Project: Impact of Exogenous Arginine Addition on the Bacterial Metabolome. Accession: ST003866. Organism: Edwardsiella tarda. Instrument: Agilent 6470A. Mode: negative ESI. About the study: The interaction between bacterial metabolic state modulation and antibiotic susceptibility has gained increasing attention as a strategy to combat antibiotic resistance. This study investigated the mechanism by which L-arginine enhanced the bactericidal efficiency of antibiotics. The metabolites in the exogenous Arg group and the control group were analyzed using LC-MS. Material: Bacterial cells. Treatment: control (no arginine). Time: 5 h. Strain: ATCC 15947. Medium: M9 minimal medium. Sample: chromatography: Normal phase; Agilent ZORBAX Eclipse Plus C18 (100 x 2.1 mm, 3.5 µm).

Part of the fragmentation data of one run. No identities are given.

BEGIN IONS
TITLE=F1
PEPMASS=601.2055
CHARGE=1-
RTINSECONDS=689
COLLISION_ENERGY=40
78.958 100
100.932 11
110.984 12
115.919 25
127.020 11
130.943 13
136.931 18
146.960 11
152.995 69
164.926 33
167.010 25
174.955 19
180.921 18
219.795 66
236.948 30
248.902 14
250.965 13
260.903 30
267.232 18
268.237 14
279.234 39
281.247 15
295.228 12
296.969 17
328.890 31
411.207 14
465.283 13
533.220 49
END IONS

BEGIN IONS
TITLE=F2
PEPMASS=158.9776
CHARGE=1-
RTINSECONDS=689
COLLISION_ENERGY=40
70.998 8
86.993 15
99.925 5
102.987 39
114.987 8
115.920 2
130.983 100
131.983 3
144.998 3
158.977 7
END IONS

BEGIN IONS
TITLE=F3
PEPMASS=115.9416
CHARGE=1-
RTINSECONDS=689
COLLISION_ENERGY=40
99.925 100
100.925 5
END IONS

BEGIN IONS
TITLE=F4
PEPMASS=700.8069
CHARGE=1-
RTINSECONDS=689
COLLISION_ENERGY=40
65.059 4
78.958 18
118.965 9
146.960 55
152.995 6
164.926 6
167.010 7
174.955 100
217.971 58
267.232 6
304.913 51
413.993 5
434.873 28
459.783 5
478.138 5
519.203 9
564.830 25
587.195 8
END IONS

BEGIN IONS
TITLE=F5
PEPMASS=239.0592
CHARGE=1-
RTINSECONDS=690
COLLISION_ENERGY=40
74.990 9
76.956 2
91.021 8
98.085 2
102.956 35
107.094 2
112.984 3
149.009 5
152.851 2
206.997 4
223.028 100
END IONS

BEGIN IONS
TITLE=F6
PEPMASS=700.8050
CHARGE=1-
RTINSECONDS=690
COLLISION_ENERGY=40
78.958 15
122.064 5
146.960 57
152.995 11
170.030 4
174.955 100
219.926 29
267.234 10
304.914 51
387.161 5
434.872 33
519.207 5
564.827 31
587.190 5
624.732 5
END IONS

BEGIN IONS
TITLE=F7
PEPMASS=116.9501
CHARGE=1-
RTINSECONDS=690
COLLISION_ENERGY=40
99.925 100
100.925 23
101.923 3
END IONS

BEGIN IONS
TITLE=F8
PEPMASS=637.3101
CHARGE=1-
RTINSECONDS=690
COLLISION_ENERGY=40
78.958 73
93.109 7
96.968 8
129.927 6
146.960 22
152.995 100
166.924 10
171.005 9
174.956 36
182.923 8
218.145 48
218.173 27
222.128 6
267.233 20
267.934 7
296.884 11
304.914 27
308.909 8
397.710 8
421.237 16
434.874 9
575.314 14
END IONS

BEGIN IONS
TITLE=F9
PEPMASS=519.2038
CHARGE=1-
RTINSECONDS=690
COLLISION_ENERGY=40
78.958 75
96.968 5
104.974 5
110.984 16
136.931 13
146.960 8
152.995 39
164.926 17
167.011 34
174.955 15
178.948 6
194.937 5
218.125 6
218.130 5
218.166 7
224.864 4
250.963 5
253.216 4
254.219 4
267.233 100
268.234 5
268.976 6
283.257 4
295.264 10
304.914 7
387.163 22
451.271 6
519.205 61
END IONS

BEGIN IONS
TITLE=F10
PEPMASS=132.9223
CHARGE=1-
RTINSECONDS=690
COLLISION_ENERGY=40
100.932 6
115.919 100
116.920 8
117.917 5
132.922 11
END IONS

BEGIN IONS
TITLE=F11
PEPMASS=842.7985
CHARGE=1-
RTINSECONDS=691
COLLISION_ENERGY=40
78.958 10
112.985 7
146.960 55
152.997 6
174.955 100
203.921 6
218.121 63
273.815 6
304.914 78
315.321 7
409.279 7
431.452 6
434.870 40
487.282 7
502.858 34
570.848 9
711.555 6
751.866 6
END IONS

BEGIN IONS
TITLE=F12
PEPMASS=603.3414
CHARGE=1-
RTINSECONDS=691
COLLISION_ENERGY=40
64.062 4
78.958 53
115.919 12
130.942 5
135.029 4
146.959 5
148.955 4
152.995 100
170.142 4
200.879 4
218.880 40
267.232 29
268.885 6
295.264 76
307.071 17
322.066 5
330.839 15
398.833 7
560.300 6
603.343 49
END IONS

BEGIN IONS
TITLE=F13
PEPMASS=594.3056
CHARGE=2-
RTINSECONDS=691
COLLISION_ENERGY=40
115.920 4
129.018 10
130.944 4
146.960 9
152.995 100
164.926 13
174.955 18
191.945 5
196.037 13
217.815 17
217.842 18
267.232 28
279.233 11
279.991 5
280.237 8
281.247 6
298.002 12
304.914 11
321.905 9
332.854 9
360.847 4
387.162 15
390.860 22
421.238 24
464.281 9
548.231 32
594.301 25
1176.181 4
END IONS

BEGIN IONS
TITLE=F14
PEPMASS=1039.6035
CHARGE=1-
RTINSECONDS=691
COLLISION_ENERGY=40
78.958 83
96.968 9
130.942 4
143.818 3
146.960 4
152.995 100
174.955 17
218.157 41
267.233 70
268.236 5
304.914 7
548.447 4
712.651 4
782.473 4
1007.575 51
1008.593 5
END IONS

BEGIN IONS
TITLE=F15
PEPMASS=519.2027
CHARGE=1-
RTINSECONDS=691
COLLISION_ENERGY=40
62.963 3
78.958 73
96.968 3
110.984 19
134.046 5
136.931 11
146.960 12
152.995 39
164.926 17
167.011 36
174.955 17
178.948 5
194.937 5
219.975 16
226.929 3
250.964 5
267.233 100
268.236 5
268.975 6
281.250 4
295.265 14
304.915 13
387.162 27
394.184 4
451.271 9
457.285 3
473.197 5
519.204 72
END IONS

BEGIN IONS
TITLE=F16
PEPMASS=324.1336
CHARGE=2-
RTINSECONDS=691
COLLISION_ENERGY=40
50.343 9
78.958 32
108.922 11
130.181 9
134.096 10
146.960 41
152.995 100
174.956 49
178.947 9
183.011 14
219.942 19
219.985 13
224.853 13
250.184 9
267.233 79
END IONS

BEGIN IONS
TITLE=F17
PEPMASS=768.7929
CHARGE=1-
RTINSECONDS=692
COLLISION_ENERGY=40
78.958 6
114.119 4
118.966 4
146.960 58
174.955 100
304.914 65
434.871 27
461.121 5
462.443 5
510.496 5
564.829 44
587.186 7
END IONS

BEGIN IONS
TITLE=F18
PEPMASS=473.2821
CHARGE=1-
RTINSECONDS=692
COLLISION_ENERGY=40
146.961 3
154.100 3
172.885 4
200.879 11
205.159 19
219.243 6
219.269 17
241.017 3
268.865 4
457.251 10
473.282 100
END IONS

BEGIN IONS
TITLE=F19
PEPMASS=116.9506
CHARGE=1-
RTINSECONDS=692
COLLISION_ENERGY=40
99.925 100
100.925 26
101.923 3
END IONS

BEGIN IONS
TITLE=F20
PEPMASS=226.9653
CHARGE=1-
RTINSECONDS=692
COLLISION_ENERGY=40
70.998 5
86.993 12
92.995 2
102.987 17
114.987 17
130.982 89
131.983 4
142.992 4
144.998 2
158.977 100
159.979 3
162.998 3
206.987 2
END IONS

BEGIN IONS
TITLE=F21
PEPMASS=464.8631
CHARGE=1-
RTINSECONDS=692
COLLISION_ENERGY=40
78.958 10
115.919 3
140.010 3
196.037 5
214.048 2
267.233 100
268.236 9
END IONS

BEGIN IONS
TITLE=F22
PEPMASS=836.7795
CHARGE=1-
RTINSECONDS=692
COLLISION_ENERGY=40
78.958 9
146.960 52
174.955 100
223.772 10
304.914 54
314.913 5
427.785 7
434.873 17
564.829 45
632.817 12
END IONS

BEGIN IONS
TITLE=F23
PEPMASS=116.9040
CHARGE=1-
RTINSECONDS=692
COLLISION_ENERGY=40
99.925 100
100.925 24
116.908 9
END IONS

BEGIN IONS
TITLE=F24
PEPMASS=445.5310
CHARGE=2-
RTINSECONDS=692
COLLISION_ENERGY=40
73.385 7
78.958 33
88.432 7
100.012 7
110.974 20
134.046 20
141.950 7
146.960 40
150.953 31
174.955 100
178.948 47
217.940 82
217.965 10
240.934 14
242.943 15
304.112 8
308.907 100
336.001 8
370.825 10
377.159 8
401.524 31
594.190 8
793.964 9
END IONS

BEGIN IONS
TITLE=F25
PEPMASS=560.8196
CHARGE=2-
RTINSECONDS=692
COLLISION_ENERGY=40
78.958 33
96.968 5
130.982 5
136.931 13
146.960 23
152.995 51
158.977 12
164.926 44
174.955 51
217.936 11
217.973 4
224.859 4
227.201 6
253.218 6
255.233 4
267.233 100
268.237 10
278.915 4
288.936 34
288.970 3
292.059 15
294.885 23
295.264 7
304.914 7
356.925 7
424.843 26
434.875 8
492.313 5
END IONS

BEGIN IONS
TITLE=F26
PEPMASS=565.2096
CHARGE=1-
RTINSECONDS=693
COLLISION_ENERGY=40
78.958 44
94.989 3
110.984 12
118.965 8
130.965 4
136.931 8
136.999 3
146.960 66
152.995 5
164.926 25
167.010 33
174.955 100
194.936 11
222.968 4
250.962 5
267.232 8
268.974 31
304.914 73
304.954 4
387.163 24
434.872 30
473.201 5
519.204 59
END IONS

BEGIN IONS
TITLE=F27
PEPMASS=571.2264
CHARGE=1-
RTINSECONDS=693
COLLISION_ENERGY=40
118.965 5
146.960 56
174.955 100
267.233 12
304.914 59
434.871 53
435.252 6
503.237 3
END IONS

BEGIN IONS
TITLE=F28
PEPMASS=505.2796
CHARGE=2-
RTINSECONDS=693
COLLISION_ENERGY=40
78.958 50
110.984 10
136.931 13
146.960 35
152.995 61
164.926 49
167.011 22
174.955 71
176.960 10
218.147 51
218.173 13
232.915 15
242.944 11
253.217 80
267.232 100
268.236 19
269.240 22
300.901 9
304.915 16
306.916 20
373.145 18
436.872 35
437.260 25
459.330 20
505.282 37
589.328 10
743.328 9
757.359 9
END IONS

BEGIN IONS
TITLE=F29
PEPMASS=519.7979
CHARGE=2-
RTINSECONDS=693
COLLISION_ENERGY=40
78.958 53
110.984 14
136.932 8
152.995 37
164.926 13
167.010 30
174.955 3
194.937 5
218.131 4
218.168 3
224.860 2
227.201 3
250.963 6
253.218 4
254.222 3
267.233 100
268.236 10
268.974 8
281.248 3
295.264 51
387.161 29
394.183 2
451.271 4
473.200 4
519.797 6
617.362 4
771.362 10
772.365 2
END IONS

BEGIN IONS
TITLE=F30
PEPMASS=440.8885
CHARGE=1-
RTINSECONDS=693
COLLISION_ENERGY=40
118.965 7
146.960 70
174.955 100
248.923 2
304.914 94
END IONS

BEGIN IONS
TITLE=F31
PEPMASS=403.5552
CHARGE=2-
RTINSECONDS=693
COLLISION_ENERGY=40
78.958 100
96.968 7
115.919 4
130.943 5
134.046 36
152.995 8
158.924 11
174.979 3
211.000 4
218.180 12
267.233 38
268.237 3
272.957 3
336.029 5
339.079 4
381.091 3
382.549 7
403.555 12
408.010 2
728.153 5
END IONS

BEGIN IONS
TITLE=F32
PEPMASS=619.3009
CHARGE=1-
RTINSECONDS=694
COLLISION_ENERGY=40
78.958 67
95.895 3
96.969 4
120.961 4
146.960 10
148.956 9
152.995 100
164.927 5
168.909 3
169.797 3
174.955 18
222.927 4
227.761 3
250.920 5
278.914 33
295.264 10
304.915 6
346.065 4
346.902 10
414.892 14
421.140 4
421.237 36
505.191 5
619.302 5
END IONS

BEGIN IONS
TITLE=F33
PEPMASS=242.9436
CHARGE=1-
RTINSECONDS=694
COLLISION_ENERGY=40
118.965 17
146.960 75
160.976 2
174.955 100
218.768 3
END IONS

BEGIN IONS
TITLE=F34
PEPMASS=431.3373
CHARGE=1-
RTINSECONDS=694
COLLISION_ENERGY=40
73.016 4
78.958 11
118.965 6
130.983 7
136.931 41
146.960 35
158.978 22
164.926 100
174.955 36
197.895 5
226.966 18
294.885 68
302.989 6
304.914 36
312.733 5
367.782 5
406.217 5
411.006 5
END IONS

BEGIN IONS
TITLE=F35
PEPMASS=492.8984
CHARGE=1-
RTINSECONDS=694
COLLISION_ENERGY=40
78.958 32
96.969 3
114.988 5
130.983 8
136.931 10
146.960 16
152.995 47
158.978 10
164.926 24
174.955 38
196.038 5
217.919 28
217.944 4
224.032 3
227.201 50
227.225 4
228.205 6
256.234 3
267.233 100
268.236 12
288.937 37
294.885 20
295.264 50
296.270 4
424.250 11
424.845 9
454.882 3
END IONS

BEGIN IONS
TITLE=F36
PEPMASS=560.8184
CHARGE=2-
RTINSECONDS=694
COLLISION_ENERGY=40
78.958 34
90.557 3
96.968 4
136.931 13
146.960 20
152.995 53
158.978 9
164.926 43
174.955 49
221.077 15
227.202 7
253.217 8
255.233 6
267.233 100
267.265 5
268.237 11
278.914 5
288.936 39
292.060 16
294.885 27
295.264 9
304.915 8
342.620 3
356.925 7
424.842 33
428.986 3
434.872 10
492.307 4
END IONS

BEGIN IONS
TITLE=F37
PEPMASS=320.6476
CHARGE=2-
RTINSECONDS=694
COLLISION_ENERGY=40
61.987 4
78.958 4
102.947 12
116.927 5
118.965 9
146.939 9
146.960 69
152.994 8
160.976 4
174.955 100
174.982 2
175.001 2
190.852 2
190.928 3
191.946 7
218.111 8
218.137 11
264.896 3
267.234 4
276.896 6
END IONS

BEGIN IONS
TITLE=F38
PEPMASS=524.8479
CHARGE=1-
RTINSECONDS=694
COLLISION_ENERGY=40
78.958 36
146.960 46
152.994 24
174.955 100
218.078 7
218.123 30
218.157 8
224.870 8
242.946 7
267.234 12
295.264 28
296.268 79
304.913 38
320.887 31
479.173 16
493.085 7
END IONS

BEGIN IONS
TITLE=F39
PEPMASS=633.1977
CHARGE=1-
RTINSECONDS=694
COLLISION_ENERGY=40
78.958 14
110.984 4
118.965 6
146.960 56
152.995 5
160.976 2
164.927 10
167.011 10
174.955 100
194.938 3
222.965 3
222.990 4
227.202 6
255.231 2
267.233 2
268.973 4
296.970 4
304.914 62
387.162 5
397.191 5
434.872 43
435.876 3
519.204 14
564.827 12
587.196 5
END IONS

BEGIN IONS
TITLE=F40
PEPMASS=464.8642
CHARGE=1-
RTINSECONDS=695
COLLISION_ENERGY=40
78.958 10
140.011 3
196.037 6
260.901 2
267.233 100
268.236 8
END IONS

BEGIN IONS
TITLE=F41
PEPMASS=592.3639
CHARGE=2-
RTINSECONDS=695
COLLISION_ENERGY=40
96.969 3
115.920 2
146.960 13
152.995 74
167.011 3
168.103 5
174.955 32
186.113 5
217.749 2
217.792 11
217.833 4
224.853 3
242.945 4
255.232 13
267.233 48
268.234 2
279.197 3
279.233 100
280.236 13
292.059 4
296.266 4
304.912 13
320.885 4
388.871 2
415.226 10
461.252 6
548.300 4
905.500 4
END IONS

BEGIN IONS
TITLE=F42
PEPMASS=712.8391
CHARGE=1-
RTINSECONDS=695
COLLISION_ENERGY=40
68.891 4
78.958 4
146.960 45
160.974 5
174.955 100
204.073 4
304.914 84
372.900 27
440.888 19
END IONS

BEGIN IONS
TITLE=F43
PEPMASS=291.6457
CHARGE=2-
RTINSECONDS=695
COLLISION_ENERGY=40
78.958 23
88.990 4
104.985 4
116.985 7
118.965 10
132.980 34
146.960 76
152.995 53
158.978 6
160.975 38
161.947 34
166.991 5
174.955 100
175.959 4
176.960 5
186.998 7
218.497 21
218.523 7
246.909 4
246.939 4
248.924 6
253.217 26
262.939 4
267.233 19
268.237 4
272.067 3
276.918 17
303.451 4
END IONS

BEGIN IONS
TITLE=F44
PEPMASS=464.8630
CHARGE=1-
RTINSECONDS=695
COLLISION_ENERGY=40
78.958 10
140.010 4
196.037 5
214.047 2
267.233 100
268.236 8
296.266 3
END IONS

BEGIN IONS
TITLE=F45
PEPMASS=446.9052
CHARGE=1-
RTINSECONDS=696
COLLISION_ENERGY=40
78.958 3
118.965 4
146.960 49
174.955 100
242.943 41
310.930 6
END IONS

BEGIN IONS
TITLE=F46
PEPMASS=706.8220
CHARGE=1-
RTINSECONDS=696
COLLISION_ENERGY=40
78.958 5
118.965 4
130.943 2
146.960 44
152.995 3
174.955 100
218.201 17
267.232 3
304.914 54
434.871 64
502.860 11
END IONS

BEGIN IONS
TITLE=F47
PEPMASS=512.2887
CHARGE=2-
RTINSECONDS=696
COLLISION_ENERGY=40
78.958 15
152.995 33
174.956 5
178.948 2
220.304 3
220.332 3
253.216 4
267.233 100
268.236 8
284.266 4
308.907 5
387.171 3
464.281 2
512.289 35
603.342 6
757.345 12
758.344 2
END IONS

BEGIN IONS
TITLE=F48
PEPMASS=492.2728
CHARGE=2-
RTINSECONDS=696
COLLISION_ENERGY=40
78.958 21
132.177 2
136.931 5
140.009 4
146.959 5
152.995 38
158.977 4
164.926 12
174.956 13
196.035 6
218.071 15
218.098 15
227.201 56
253.214 3
256.236 3
267.233 100
288.937 15
294.883 7
295.264 44
296.265 3
424.247 16
424.841 5
492.269 83
633.519 3
642.229 3
709.912 3
882.258 3
END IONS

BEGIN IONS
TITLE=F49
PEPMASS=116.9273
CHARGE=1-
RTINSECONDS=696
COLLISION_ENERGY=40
99.925 20
100.925 4
116.928 100
END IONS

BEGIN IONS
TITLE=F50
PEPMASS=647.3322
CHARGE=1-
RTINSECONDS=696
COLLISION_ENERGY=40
78.958 77
96.968 5
146.960 4
150.980 2
152.995 100
171.005 3
174.955 10
295.265 4
304.912 4
306.913 2
307.999 2
449.267 56
647.328 10
END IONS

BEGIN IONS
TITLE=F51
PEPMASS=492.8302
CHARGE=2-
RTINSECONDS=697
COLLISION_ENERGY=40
78.958 22
130.982 2
136.930 6
140.010 3
146.960 8
152.995 35
158.978 7
164.926 19
174.955 20
196.035 6
218.326 15
224.030 4
227.201 45
228.202 5
253.215 3
267.233 100
267.265 4
268.236 9
278.911 4
288.936 20
294.885 13
295.264 36
296.266 3
424.250 9
424.843 10
717.307 3
757.344 2
END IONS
